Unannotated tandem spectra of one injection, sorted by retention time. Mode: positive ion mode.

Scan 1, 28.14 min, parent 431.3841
320.9919 100
244.1235 67
413.3882 55
318.9331 54
342.9885 38
303.3278 35
302.3001 25
173.1230 21
209.0892 20
211.0169 17
335.2944 15
227.2190 13
375.3667 13
361.1761 12
163.0835 11
311.2261 11
344.0034 8
347.0937 8
226.2580 8
371.3252 8
193.1765 7
259.2125 7
149.0837 7
322.0466 6
95.0116 6
415.3836 6
175.0862 6
345.8474 6

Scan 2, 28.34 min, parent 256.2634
256.2635 100
239.2288 25
238.1501 11
88.0632 6
102.0392 6
196.1508 4
185.0061 3
220.2680 3
116.0602 3
130.1359 3
214.1834 3
144.1912 2
172.1873 2
228.2353 2
109.1286 1

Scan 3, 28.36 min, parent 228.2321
211.1624 100
210.1862 100
88.0094 44
193.1262 32
102.1385 25
128.0722 25
100.0251 12
144.1356 12
192.1428 11
173.1766 10
114.0367 9
185.0735 9
82.9813 9
154.9922 8
137.0640 8
116.0922 8
113.0944 7
149.1455 7
196.1473 5
191.1934 5
165.1972 5
170.0951 5
212.0118 5
171.9513 4
169.1112 4
95.1077 4
181.1164 4
183.9384 4

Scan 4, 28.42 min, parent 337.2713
307.3464 100
319.2807 98
301.3402 31
279.1053 16
283.2060 16
291.3103 15
122.9550 12
249.3085 11
281.2617 11
320.3029 11
137.0521 10
225.1735 9
109.0863 9
280.2476 8
267.3322 7
199.2222 7
121.1595 6
259.2388 6
193.2289 6
197.1256 5
275.3038 5
263.3157 5
185.1786 5
309.3202 4
277.2107 4
183.0890 4
253.2908 4

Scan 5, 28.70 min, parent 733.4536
184.0079 100
716.5515 51
715.5479 29
637.9044 20
673.6064 20
698.6891 20
698.0823 20
185.0652 19
721.3580 15
604.4155 13
547.4565 10
187.0804 10
675.3543 9
379.3820 8
545.4815 7
634.1125 7
707.1492 7
648.5969 5
614.6935 5
480.1761 5
659.2612 5
507.2694 5
617.0636 5
690.5476 5
714.5204 5
473.4218 5
657.9993 5
635.1820 5

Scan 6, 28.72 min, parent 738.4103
548.2378 100
549.3049 12
720.5963 8
530.3806 5

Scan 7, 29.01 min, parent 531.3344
513.4984 100
471.3533 24
514.4409 18
473.5269 18
495.4028 17
446.3290 17
401.4511 13
497.4865 13
447.0293 10
445.4967 10
457.4586 9
499.4714 9
465.1989 9
449.1077 9
410.3045 9
512.6110 8
341.0402 7
472.3525 7
443.2706 7
266.0735 7
347.0099 6
486.3119 6
475.3410 6
412.7448 6
233.2474 6
405.4081 6
464.0207 5
421.0960 5

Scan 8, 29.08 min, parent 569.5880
285.2984 100
284.2950 55
286.3014 52
128.9535 4

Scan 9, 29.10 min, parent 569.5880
285.2955 100
284.3064 52
286.2779 52

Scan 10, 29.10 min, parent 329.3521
98.9839 100
226.8858 22
299.3137 19
128.9534 13
255.1234 7
311.3113 7
305.3295 6
135.0803 6
256.0553 6
239.7785 5
115.1564 5

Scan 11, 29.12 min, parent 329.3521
311.2942 100
252.9824 97
301.3412 80
251.0073 38
175.0657 24
255.2390 15
269.3241 15
312.2648 13
313.3660 11
197.1354 10
245.2175 10
177.0282 9
273.2984 9
231.2203 8
252.0097 8
187.0436 8
267.1522 7
284.3006 7
257.2417 7
138.1763 6
183.1932 6
217.2020 6
283.1186 6
163.2118 5
135.0847 5
171.9878 5
259.2662 5
161.1242 5

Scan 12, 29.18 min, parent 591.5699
307.2619 100
306.3636 60
308.2807 46
573.6693 28
574.4698 17
531.5036 6
309.1407 5
555.6454 5
547.5826 4

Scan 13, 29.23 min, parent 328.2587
300.3005 100
310.3132 77
311.2979 15
253.0702 13
251.0759 9

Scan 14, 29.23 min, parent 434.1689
237.0794 100
163.0614 12
98.9840 12
128.9534 8
208.9527 5

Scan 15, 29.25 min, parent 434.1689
385.1064 100
237.0003 32
417.3188 20
322.8543 5
415.3901 4

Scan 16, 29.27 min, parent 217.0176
154.9910 100
173.0547 85
157.0772 74
199.1338 57
175.1257 29
161.1846 17
181.9957 11
143.1135 7
115.1577 6
89.0727 6
129.9744 5

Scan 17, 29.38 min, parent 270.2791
270.2781 100
253.2682 38
235.2599 16
215.1401 10
172.1609 7
201.1865 6
211.1185 5
234.1710 5
156.1788 4
134.9497 4
175.1746 4
214.1857 4
81.1039 3
193.2124 3
88.0278 3
163.0569 3
185.2061 3
254.3177 3
187.7908 3
241.2732 2
171.1984 2
225.2278 2
242.1444 2
229.2321 2
113.0492 2
139.1266 2
207.0493 2
199.2484 2

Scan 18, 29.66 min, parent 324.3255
307.3337 100
306.3482 58
268.2672 30
265.2426 29
264.1328 20
170.1305 16
289.2697 15
240.2339 14
282.3432 12
247.2975 11
237.1216 10
198.2412 9
167.0531 9
207.1820 8
184.2062 8
254.2365 8
149.0868 7
163.0501 7
288.2285 7
142.0208 7
137.1063 6
151.1962 6
181.0842 6
267.1577 5
291.1916 5
269.2158 5
95.0738 5
156.1200 5

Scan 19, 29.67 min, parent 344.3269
201.1273 100
289.0988 28
173.0958 24
219.1379 7
177.0912 5
296.3313 5

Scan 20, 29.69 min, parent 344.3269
201.1612 100
327.3016 27
326.3138 23
289.1414 18
217.1674 13
219.2368 11
163.1924 7
298.3477 6
204.1295 6
260.2803 5
177.0435 4
97.1140 4
284.1005 4
316.9913 4

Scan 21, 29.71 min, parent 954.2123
580.2525 100
598.2743 63
937.0497 28
834.7388 26
867.5496 17
340.1274 16
868.8882 14
869.9141 9
578.5426 9
866.6609 7
892.9726 6
935.9151 5
856.3683 5
613.3079 5
812.5628 5
852.1385 5
542.4340 5
506.0412 4
455.1108 4
833.3156 4
590.2772 4
604.1039 4

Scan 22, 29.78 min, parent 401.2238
345.1872 100
383.4153 41
346.2302 20
365.2048 8
355.3482 7
340.4164 7
382.4202 6
193.1373 4

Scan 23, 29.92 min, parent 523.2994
401.3000 100
325.1876 61
116.9664 21
221.1716 16
505.3940 13
193.0437 13
309.1841 10
400.6602 8
297.2272 5

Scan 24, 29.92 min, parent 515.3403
459.2663 100
441.2548 61
403.2040 60
347.1405 29
385.1925 19
128.9534 8
404.8809 6
475.3286 4
313.7635 4
244.0773 4

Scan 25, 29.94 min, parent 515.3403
459.2757 100
497.4893 24
441.3499 23
498.5274 4

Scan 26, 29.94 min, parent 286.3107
286.3102 100
268.3003 3

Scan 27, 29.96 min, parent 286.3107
268.2723 100
269.2279 27
226.2164 4

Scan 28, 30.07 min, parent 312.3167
295.2739 100
277.2567 47
294.2765 18
276.2522 9
275.2516 6

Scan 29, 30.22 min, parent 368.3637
340.3809 100
350.3671 35
341.3441 12
351.3272 10
295.3171 6
294.2588 5
326.2865 5
323.3775 4

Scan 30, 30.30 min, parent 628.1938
371.1481 100
593.1331 69
610.6235 57
611.5472 40
222.9898 35
341.4177 32
569.5688 23
568.5421 21
355.0363 20
567.5315 19
438.4140 16
445.2484 16
609.3434 14
583.8959 14
543.4451 13
343.2350 11
206.9967 11
225.0250 10
570.5004 8
620.1340 8
318.0767 8
382.2795 7
585.3171 6
389.0351 6
342.3914 6
195.1454 6
544.1505 5
241.0793 5

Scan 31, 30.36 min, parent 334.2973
317.3782 100
250.2535 20
219.2332 11
292.3196 7
208.1684 7
165.1916 6
229.2758 6
179.1044 5
224.2320 5
274.2503 5
182.1462 5
149.0764 5
288.2672 4
151.0294 4
293.2840 4
198.1909 4
276.0518 4
190.2113 4

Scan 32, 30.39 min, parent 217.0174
173.0600 100
199.0782 95
155.0097 80
157.1515 49
111.0320 33
176.0746 19
171.2229 14
189.1573 9
159.0152 9
147.1360 8
200.1277 8
114.0360 8
158.1042 6
161.1525 5

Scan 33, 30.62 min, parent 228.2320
210.2014 100
211.2153 93
193.2414 52
170.1583 16
158.0958 12
144.0994 10
116.0415 7
167.1628 7
140.1021 7
152.0667 6
137.1147 6
196.0915 6
194.1837 5

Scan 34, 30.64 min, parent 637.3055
581.3529 100
330.3166 17
329.2845 12
331.3322 7

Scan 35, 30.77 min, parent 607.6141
323.2256 100
341.2365 27
184.0736 13

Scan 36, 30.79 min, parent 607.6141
298.2922 100
323.2262 93
310.3365 42
589.5447 11
341.2729 9
551.4445 7
413.4492 5
549.6166 5
590.5442 5
183.9996 4
547.5576 4
293.3249 4

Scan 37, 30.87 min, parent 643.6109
626.6108 100
625.4704 65
545.6500 61
583.5616 52
599.4663 48
359.1545 43
503.4525 34
611.6050 31
585.3892 30
607.5312 29
627.5815 26
609.6740 25
443.5417 24
613.6182 23
634.5283 23
597.5533 22
501.0812 22
181.0261 21
563.5488 20
557.5560 20
635.4778 20
523.7203 18
295.1521 17
485.4604 17
601.2465 17
399.3916 16
555.4067 16
469.5622 15

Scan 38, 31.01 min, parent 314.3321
296.2647 100
297.2373 37
102.0416 14
111.8788 12
199.2047 8
214.1999 7
269.2170 7
272.0950 7
182.1923 6
229.0141 6
271.2137 6
163.1606 6
279.2953 5
252.2083 5
130.0254 5
270.2809 5
116.0667 4
240.1869 4
131.1068 4

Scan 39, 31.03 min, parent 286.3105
268.3241 100
269.3185 26
225.1749 6
226.2673 6
177.1924 6
202.2071 4

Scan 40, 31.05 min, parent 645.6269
334.3048 100
627.6756 61
628.7242 22
587.4982 16
184.0124 16
360.9666 11
589.5042 10
582.7662 10
427.1299 9
615.3365 9
609.8932 9
569.6885 8
585.5226 8
629.6157 7
491.4309 6
509.2090 6
586.4905 6
461.2841 5
607.3369 5
502.5943 5
393.2970 5
584.6964 5
610.8333 5
335.2226 4
545.4485 4
613.5271 4
445.3775 4

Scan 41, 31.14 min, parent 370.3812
340.3573 100
195.0361 96
116.9679 22
322.3464 9
268.9493 7
310.9968 5

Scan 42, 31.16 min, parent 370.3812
340.3626 100
352.3151 54
353.3799 36
298.2592 26
329.0459 21
341.3487 10
316.3015 10
195.0329 9
310.3380 9
355.1736 7
297.2085 6
328.2957 5
324.3748 5

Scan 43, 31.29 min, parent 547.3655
529.5186 100
530.4591 81
487.1922 31
462.2216 28
491.3608 11
420.9381 11
164.9093 9
352.9789 9
457.4483 9
538.9339 9
513.3616 9
484.0878 8
488.7005 8
517.9880 8
320.2350 8
393.3632 7
465.3504 7
291.2920 7
375.4176 7
503.3007 7
501.4750 7
502.6900 7
446.4467 6
191.1439 6
459.4923 6
515.2720 6
512.6116 6
272.7238 6

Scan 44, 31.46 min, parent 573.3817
555.4803 100
556.6070 32
489.2629 23
554.6252 18
452.4977 18
538.5865 18
318.2310 14
537.5053 14
497.7305 14
529.1109 13
478.3658 11
564.9175 11
515.5984 10
459.5107 9
237.1185 8
528.4524 8
530.1490 8
392.0753 7
458.4242 7
527.6608 6
312.0766 6
388.4492 6
331.1988 6
423.7005 6
433.7043 5
514.5601 5
563.8700 5
535.7426 5

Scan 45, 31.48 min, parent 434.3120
378.2350 100
323.0451 69
417.3726 62
416.4532 48
377.3659 31
325.0123 27
321.0478 25
374.2057 20
322.0222 14
376.4131 14
324.0500 13
399.4470 12
348.7168 11
375.2486 10
360.2572 8
362.3796 8
379.1810 7
389.4384 7
350.1886 7
308.1495 7
263.2986 6
253.1535 6
307.1958 6
364.2290 6
425.7623 5
294.2672 5
192.1225 5
287.1789 5

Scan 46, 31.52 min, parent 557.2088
540.2471 100
539.6231 33
183.1141 18
340.0750 16
538.1639 5

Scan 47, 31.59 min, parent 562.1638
517.4216 100
361.4230 93
516.4807 73
544.5579 58
543.8000 24
553.6847 20
502.4012 15
362.4001 14
334.2800 14
545.6071 14
501.4934 14
532.4477 12
421.4891 10
443.8022 10
515.1793 9
281.7869 9
503.7691 9
406.4062 8
518.3376 7
500.5349 7
480.5021 7
477.3654 6
499.4451 6
434.4150 6
526.3298 5
504.5392 5
338.3844 5
315.3001 4

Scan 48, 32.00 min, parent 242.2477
225.2675 100
224.2576 97
200.1629 35
207.1936 27
88.1060 24
121.1125 16
184.0446 16
199.0098 12
150.1463 10
185.0979 9
196.2221 8
197.1594 8
202.1840 8
166.0838 7
182.1488 6
158.1282 6
172.1732 5
156.0288 5
159.1970 5
214.2665 4

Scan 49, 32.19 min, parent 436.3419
149.0233 100
436.3462 64
98.9841 23
128.9538 21
171.1475 15
167.0328 13
164.9229 10
257.1114 8
338.0167 7
218.9044 7
115.0479 7

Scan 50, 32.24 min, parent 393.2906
281.1671 100
148.9310 100
280.1698 81
149.9587 64
150.9520 57
375.3973 56
113.0834 44
376.3375 32
114.0545 21
71.0075 19
279.1738 17
262.1616 16
167.9511 15
261.2315 14
263.1813 13
167.0304 11
168.9920 11
333.3336 5
357.3961 5
337.3815 5
123.0571 5
384.7630 4
235.2350 4

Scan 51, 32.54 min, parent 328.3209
328.3179 100
310.3293 34
298.3620 28
251.0995 8
253.0457 7
311.2825 5
226.2463 4
254.2958 4
72.0714 3
252.0094 3
209.0909 3
170.1790 2
268.2898 2
128.0738 2
212.1876 2
269.2828 2
267.2082 2
266.1570 2
177.0440 1

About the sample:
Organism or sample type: Homo sapiens
MS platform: LTQ Orbitrap Velos
Material: Calu-3 2B4 cells
Treatment: icMERS-CoV infection
Time: 12 hours
Method: lipidomics, positive mode
Title: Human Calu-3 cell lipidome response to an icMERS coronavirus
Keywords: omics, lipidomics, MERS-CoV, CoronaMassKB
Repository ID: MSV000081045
